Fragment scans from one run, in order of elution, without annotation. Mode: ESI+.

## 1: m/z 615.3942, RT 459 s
615.393  100
481.282  2
557.450  1
582.345  1
613.609  1
612.607  1
275.102  1
584.484  1
612.490  1
482.290  1
613.499  1
255.215  1

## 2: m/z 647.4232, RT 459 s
647.424  100
591.359  89
535.295  83
479.231  42
592.362  35
536.300  33
480.234  14
423.166  11
593.368  6
537.297  6
645.497  5
367.105  5
644.624  5
644.579  5
645.570  4
644.516  4
424.173  3
364.314  2
195.130  2
347.136  2
481.238  2
644.391  2
594.367  2

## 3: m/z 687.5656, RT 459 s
687.566  100
360.243  18
574.481  16
684.667  10
685.670  7
473.333  7
575.483  6
647.421  5
317.210  4
591.362  3
361.247  3
222.132  3
685.534  2
685.584  2
535.296  2
474.335  2
659.423  2
684.605  2
684.523  1
685.440  1
479.234  1
547.300  1
362.251  1
491.234  1
406.323  1
618.535  1
204.119  1
660.418  1

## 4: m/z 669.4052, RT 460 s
669.405  100
283.251  5
311.285  4
452.350  1
312.284  1
284.256  1
667.393  1
666.535  1
666.591  1
451.351  1
182.134  1
667.531  1
193.100  1
650.551  1

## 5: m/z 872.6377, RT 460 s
872.637  100
869.562  66
870.565  50
591.260  42
592.264  24
593.271  15
594.276  6
533.253  5
602.379  5
262.127  4
362.184  3
475.274  3
632.453  2
534.258  2
603.381  2
870.656  2
745.535  1

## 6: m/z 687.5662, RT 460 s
687.566  100
360.243  18
574.479  15
684.665  10
647.423  8
473.331  7
685.673  6
575.482  6
535.294  5
591.360  5
361.249  5
317.210  3
222.127  2
684.589  2
479.232  2
474.340  2
685.599  2
451.347  1
547.298  1
659.423  1
685.434  1
491.235  1
576.487  1
600.524  1
330.307  1
603.361  1
405.329  1
204.119  1

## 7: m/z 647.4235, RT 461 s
535.295  100
647.422  99
591.359  97
479.231  60
536.298  37
592.362  36
423.168  19
480.234  18
424.169  7
593.370  7
537.305  5
367.105  5
481.236  5
645.495  4
347.134  3
644.498  3
645.630  3
645.548  3
368.106  2
644.615  2
644.570  2
403.196  2

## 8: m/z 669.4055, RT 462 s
669.405  100
311.284  3
283.251  3
312.287  1
649.430  1

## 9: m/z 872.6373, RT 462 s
872.637  100
869.562  78
870.565  55
591.260  50
592.263  31
593.274  28
533.253  9
594.278  9
602.378  6
262.128  5
362.187  4
534.256  3
475.275  3
745.540  2
632.451  2
595.280  2
603.384  2

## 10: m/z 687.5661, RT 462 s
687.566  100
360.243  19
647.422  18
574.478  15
684.665  13
535.296  12
591.359  10
685.670  8
473.330  8
575.481  7
361.248  5
479.231  4
222.130  3
317.210  3
684.574  3
451.347  2
685.440  2
685.593  2
576.482  2
204.118  2
474.342  2
684.520  2
600.531  1
599.577  1
618.539  1
330.309  1
405.332  1
388.275  1

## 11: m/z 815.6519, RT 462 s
815.652  100
473.332  35
813.634  18
360.242  10
474.334  8
491.341  5
505.357  4
335.222  3
361.245  3
475.339  2
165.093  2
492.342  2
388.275  2
166.079  2
504.325  2
317.210  1
506.360  1
501.364  1
812.661  1
702.568  1
813.732  1
392.272  1
222.129  1
451.353  1
812.621  1

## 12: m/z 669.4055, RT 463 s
669.405  100
311.285  2
283.251  2

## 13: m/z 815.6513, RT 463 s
815.651  100
473.331  35
813.637  14
474.334  10
360.242  8
491.343  5
505.358  4
335.221  3
166.075  3
361.247  2
475.338  2
317.211  1
506.365  1
504.323  1
492.340  1
489.328  1
812.662  1
388.274  1
451.351  1
501.364  1
222.130  1
165.090  1

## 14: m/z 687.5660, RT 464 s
687.566  100
647.424  20
360.244  20
591.360  18
574.480  15
684.666  14
535.294  12
685.666  9
473.332  7
575.482  6
479.233  6
361.246  4
222.130  4
317.208  3
685.603  3
685.439  2
684.580  2
451.348  2
576.488  2
474.334  2
648.426  2
406.319  2
684.539  2
685.379  1
685.524  1
204.117  1
330.303  1
592.367  1

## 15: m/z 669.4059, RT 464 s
669.406  100
283.251  1
311.284  1

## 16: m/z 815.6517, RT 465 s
815.652  100
473.331  36
360.243  9
474.334  9
813.638  8
505.360  5
491.343  5
166.077  4
335.223  3
475.338  2
222.130  2
361.247  2
506.361  2
492.344  2
167.070  1
165.091  1
317.211  1
812.654  1
173.059  1
388.272  1
702.567  1
124.059  1
169.088  1

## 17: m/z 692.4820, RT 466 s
647.423  100
591.359  62
535.296  51
648.426  49
592.363  26
479.232  22
690.620  21
689.622  18
536.300  18
649.432  11
480.235  10
311.284  6
593.365  5
451.346  4
423.166  4
537.303  4
671.442  3
403.194  2

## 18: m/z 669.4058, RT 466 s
669.405  100
283.251  1
311.285  1

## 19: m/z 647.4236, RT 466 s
535.295  100
591.359  83
647.423  83
479.231  64
536.299  37
592.362  35
423.166  22
480.234  21
537.304  7
367.101  7
593.367  7
424.171  6
481.242  3
403.199  2
347.130  2

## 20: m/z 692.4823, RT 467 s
647.422  100
591.359  63
648.426  46
535.295  44
592.363  25
689.621  22
690.617  21
479.232  19
536.301  17
649.428  12
311.285  9
480.236  8
593.369  6
423.164  4
537.304  3
688.619  3
481.243  2
671.439  2
451.348  2

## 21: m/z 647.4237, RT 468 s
535.295  100
591.360  80
647.423  79
479.231  61
536.299  38
592.362  34
423.167  21
480.234  18
537.304  8
424.173  6
593.367  6
367.102  5
481.241  5

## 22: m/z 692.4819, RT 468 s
647.423  100
591.360  59
535.296  54
648.426  44
479.232  29
690.616  28
592.363  25
689.622  25
536.300  19
649.428  11
480.233  9
311.282  9
593.368  6
423.167  5
537.303  4
688.618  3

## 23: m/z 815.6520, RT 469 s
815.652  100
473.331  33
360.243  10
474.333  9
491.347  6
813.659  6
505.361  5
166.079  5
335.220  3
475.340  3
165.093  2
492.346  2
222.130  2
361.248  1
317.209  1
506.355  1
812.657  1
812.711  1
124.061  1
167.071  1
489.331  1
210.131  1
501.359  1
813.521  1

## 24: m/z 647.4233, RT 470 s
535.295  100
591.360  83
647.424  81
479.231  73
592.363  35
536.298  35
423.166  28
480.235  20
593.370  8
424.171  7
537.304  7
367.102  6
481.244  5
644.532  3
644.559  3
645.509  3
362.297  3
347.132  3
368.102  3
398.279  2

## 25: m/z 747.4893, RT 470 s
101.042  100
745.564  18
102.099  12
479.385  11
102.045  8
97.046  5
744.667  5
744.592  5
98.042  4
744.707  3
745.736  3
313.239  3
480.384  2
267.231  2
745.461  2
657.586  2

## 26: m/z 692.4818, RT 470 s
690.615  100
647.423  97
689.624  86
535.295  75
591.360  75
648.424  55
592.364  39
479.232  33
311.284  28
536.297  20
649.433  15
688.618  13
593.373  10
537.313  9
480.237  9
423.168  8
690.545  7
424.175  4
408.312  4
481.244  4
451.348  4
650.444  3
422.349  3
312.287  3
594.374  3
602.518  3
155.028  3
538.317  3

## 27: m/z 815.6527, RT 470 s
815.652  100
473.331  38
474.334  13
360.242  10
813.669  9
491.342  7
505.359  4
361.248  4
335.220  3
317.211  2
504.323  2
451.349  2
475.339  2
222.132  2
166.075  2
812.647  2
320.174  2
262.128  2
506.360  1
492.344  1
210.131  1
756.618  1
507.372  1
535.258  1
813.523  1
165.093  1
167.097  1
313.244  1

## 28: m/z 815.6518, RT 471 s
815.651  100
473.331  41
474.335  11
360.242  9
813.666  9
491.343  8
505.362  7
335.221  3
475.339  3
812.724  3
222.131  3
152.060  2
361.245  2
812.619  2
506.370  2
812.684  2
507.362  2
317.204  2
155.097  2
166.079  1
602.386  1
336.230  1
150.080  1
153.115  1
489.328  1
507.412  1
153.079  1
210.132  1

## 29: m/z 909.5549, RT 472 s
631.253  100
909.553  71
632.257  43
627.236  42
628.239  32
629.238  25
906.542  24
537.225  24
907.540  23
555.235  17
613.242  15
567.213  14
581.216  12
568.218  12
626.233  11
538.231  11
587.262  11
569.213  10
633.256  9
630.238  9
905.535  7
614.242  6
556.242  6
224.147  6
588.264  6
570.214  5
210.130  4
582.221  4

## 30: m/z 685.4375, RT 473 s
685.437  100

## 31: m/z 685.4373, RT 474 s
685.437  100

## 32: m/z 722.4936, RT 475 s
685.438  100
495.264  81
551.328  75
607.391  71
663.454  43
608.394  32
552.331  32
686.442  31
496.266  24
664.458  20
439.200  14
553.334  7
609.398  6
497.268  5
665.463  5
440.202  4

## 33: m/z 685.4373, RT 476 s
685.438  100

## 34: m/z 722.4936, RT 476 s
685.437  100
551.327  93
495.263  89
607.391  86
663.454  54
608.394  40
552.332  38
686.441  33
496.267  30
664.458  27
439.198  18
553.333  8
609.395  8
440.204  7
665.465  6
497.269  5
687.441  2

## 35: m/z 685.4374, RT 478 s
685.437  100

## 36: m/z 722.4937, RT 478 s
551.327  100
685.437  100
495.264  97
607.391  87
663.454  54
552.330  42
608.395  40
496.267  35
664.457  28
686.443  28
439.199  20
609.399  10
665.457  8
497.269  6
553.334  5
440.200  5
383.135  2

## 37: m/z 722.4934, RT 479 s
495.263  100
551.327  94
685.437  86
607.390  73
663.453  48
608.396  34
496.265  30
552.331  29
686.442  26
664.458  22
439.200  20
609.394  8
553.335  7
440.202  7
497.273  7
665.458  4
383.131  2
554.336  2

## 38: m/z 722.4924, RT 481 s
495.262  100
685.435  89
551.325  88
607.391  80
663.454  43
552.328  37
608.394  36
686.440  30
496.265  30
664.456  20
439.199  20
497.268  8
553.332  6
440.202  6
609.401  4
665.453  3
383.136  2

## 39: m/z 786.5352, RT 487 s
124.061  100
122.071  20
123.066  15
125.057  15
551.318  9
663.461  5
608.399  4
607.392  4
664.456  4
495.259  3
552.334  2
126.063  2

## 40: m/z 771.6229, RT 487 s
771.623  100
111.063  9
108.053  8
658.542  7
388.274  7
110.044  7
109.048  6
501.358  6
659.547  4
502.370  2
111.036  2
389.281  2
685.438  2
769.698  2

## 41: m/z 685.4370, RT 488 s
685.437  100
684.666  1

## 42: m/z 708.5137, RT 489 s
551.327  100
495.262  87
607.393  85
663.454  62
608.393  48
451.349  40
496.266  40
552.331  38
664.458  35
439.200  23
313.237  14
452.352  13
182.134  11
320.247  10
295.224  9
267.228  9
433.336  8
553.338  8
282.192  8
665.462  8
609.395  7
132.077  6
338.259  6
706.628  6
705.648  5
170.132  5
497.276  5
453.352  4

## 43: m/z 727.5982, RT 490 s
685.437  100
727.598  93
686.441  43
360.242  12
687.444  11
614.513  10
724.601  5
473.331  5
615.517  4
725.604  3
361.248  3

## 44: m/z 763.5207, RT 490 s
101.042  100
473.332  11
760.630  11
102.099  10
760.690  9
451.349  8
727.597  7
760.582  6
102.043  5
360.243  5
761.700  5
761.594  5
474.335  4
452.348  4
98.041  3
728.603  3
97.047  3
313.240  2
170.135  2
759.626  2

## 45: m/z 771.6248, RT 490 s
771.625  100
388.277  12
658.542  9
501.362  7
389.279  2
659.545  2
110.043  2
768.557  2
769.564  2
660.553  2
111.064  1
502.363  1
345.244  1
109.047  1
473.329  1
769.627  1
250.168  1
390.271  1
489.389  1
769.466  1
769.765  1

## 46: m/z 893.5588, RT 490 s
539.239  100
540.244  34
893.559  25
615.258  18
616.262  8
541.245  7
611.279  4
610.275  4
889.585  4
583.234  4
614.252  3
890.586  3
609.267  2
538.233  2

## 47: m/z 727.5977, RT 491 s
727.597  100
685.438  34
686.440  15
360.243  12
614.512  11
473.331  6
615.513  4
687.443  4
724.597  4
317.209  3
361.246  2
725.607  2
209.098  2
322.188  2
222.130  1
292.178  1
489.326  1
474.335  1
616.520  1
445.359  1

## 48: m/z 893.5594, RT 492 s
539.240  100
540.244  37
893.560  26
615.258  21
541.243  8
616.261  7
611.274  5
889.579  4
610.271  4
614.250  4
890.580  3
583.232  3
612.278  3

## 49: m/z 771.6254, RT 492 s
771.626  100
388.276  9
658.541  8
501.363  8
659.542  3
768.552  3
502.367  3
389.282  2
345.242  2
769.579  1
769.655  1
768.650  1
769.716  1
111.062  1
232.150  1
473.334  1
250.166  1

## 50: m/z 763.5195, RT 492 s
101.042  100
451.348  31
473.329  20
452.350  17
760.618  17
760.585  16
761.585  15
727.599  12
761.715  11
102.099  11
760.697  10
700.555  8
282.194  7
97.048  7
102.041  7
295.229  7
360.246  6
650.483  6
320.250  6
474.334  5
182.134  5
103.102  5
728.603  4
759.594  4
470.360  4
760.782  4
132.078  4
335.217  4

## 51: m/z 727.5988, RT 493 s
727.599  100
685.438  18
360.244  13
614.513  12
686.441  8
473.332  7
615.516  5
724.600  4
361.246  3
317.210  3
489.327  2
725.602  2
687.443  2
474.333  2
209.098  2
322.188  2
222.131  1
292.177  1
445.362  1
491.341  1
616.522  1
318.213  1
362.253  1
192.118  1
475.343  1
724.694  1

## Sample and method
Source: Moorena bouillonii
Mass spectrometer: impact HD
Setting: Paracel Islands
Extract: dichloromethane-methanol (2:1)
Material: cyanobacterial biomass
Shrimp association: shrimp
Latitude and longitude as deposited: 16.85 N, 112.35 E
Title: Moorena bouillonii extracts
Accession: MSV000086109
